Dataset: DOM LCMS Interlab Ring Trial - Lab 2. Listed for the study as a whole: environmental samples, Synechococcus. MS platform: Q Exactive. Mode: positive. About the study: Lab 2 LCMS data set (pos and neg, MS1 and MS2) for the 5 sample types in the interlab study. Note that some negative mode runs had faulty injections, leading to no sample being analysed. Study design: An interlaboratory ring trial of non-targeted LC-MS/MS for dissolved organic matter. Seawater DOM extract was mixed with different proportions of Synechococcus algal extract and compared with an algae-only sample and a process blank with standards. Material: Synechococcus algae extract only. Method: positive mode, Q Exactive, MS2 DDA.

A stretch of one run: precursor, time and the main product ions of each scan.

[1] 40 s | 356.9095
90.977 100
220.935 67
288.922 34

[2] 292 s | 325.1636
93.070 4
95.050 5
97.065 5
99.044 4
109.065 5
121.101 4
123.042 5
123.080 5
197.078 6
267.120 4
307.153 6
307.205 6
307.240 5
325.162 100

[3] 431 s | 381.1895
70.065 9
95.086 9
97.065 14
101.060 9
109.102 10
123.042 13
123.080 15
137.096 10
179.105 13
209.078 17
223.095 11
293.172 10
363.217 10
381.187 100
